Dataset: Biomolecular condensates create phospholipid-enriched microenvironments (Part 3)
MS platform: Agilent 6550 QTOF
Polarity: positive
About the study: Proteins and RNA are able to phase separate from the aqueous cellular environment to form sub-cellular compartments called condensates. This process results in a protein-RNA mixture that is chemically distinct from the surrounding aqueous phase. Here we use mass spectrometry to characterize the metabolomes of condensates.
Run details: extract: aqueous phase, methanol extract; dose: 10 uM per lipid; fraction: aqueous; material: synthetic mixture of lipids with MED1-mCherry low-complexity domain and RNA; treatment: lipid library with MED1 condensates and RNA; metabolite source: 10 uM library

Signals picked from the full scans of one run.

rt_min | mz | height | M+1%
0.62 | 419.088 | 5.6e4 | -
0.66 | 638.101 | 8.8e4 | 48
0.81 | 930.191 | 1.3e5 | 38
0.82 | 160.060 | 8.7e4 | -
0.82 | 371.075 | 3.6e4 | -
0.84 | 293.099 | 1.1e7 | 10
0.84 | 235.093 | 5.7e4 | -
0.85 | 189.087 | 5.6e4 | -
0.85 | 260.167 | 3.8e4 | -
0.87 | 649.124 | 1.1e5 | 64
1.15 | 346.010 | 1.6e5 | 18
1.20 | 674.463 | 7.7e4 | -
1.22 | 293.174 | 1.5e6 | 17
1.22 | 310.202 | 8.8e5 | 23
1.22 | 504.325 | 7.2e5 | 31
1.22 | 294.207 | 5.6e5 | 21
1.22 | 315.080 | 5.0e5 | 13
1.22 | 237.112 | 2.8e5 | 15
1.22 | 792.630 | 1.3e5 | 56
1.22 | 487.298 | 1.3e5 | 31
1.22 | 773.587 | 1.2e5 | 60
1.22 | 266.212 | 1.1e5 | -
1.22 | 238.145 | 1.0e5 | -
1.22 | 221.117 | 9.8e4 | 15
1.22 | 292.191 | 9.1e4 | -
1.22 | 219.138 | 8.7e4 | 25
1.22 | 354.229 | 8.5e4 | 23
1.22 | 277.181 | 8.0e4 | 28
1.22 | 325.201 | 7.6e4 | 36
1.22 | 312.215 | 6.5e4 | -
1.22 | 251.237 | 6.4e4 | 19
1.22 | 545.351 | 6.2e4 | 36
1.22 | 420.332 | 5.7e4 | 29
1.22 | 415.212 | 5.7e4 | 30
1.22 | 351.227 | 5.5e4 | 23
1.22 | 565.275 | 5.4e4 | 36
1.22 | 220.170 | 5.3e4 | 22
1.22 | 816.557 | 5.3e4 | 62
1.22 | 331.053 | 4.9e4 | -
1.22 | 59.059 | 4.4e4 | -
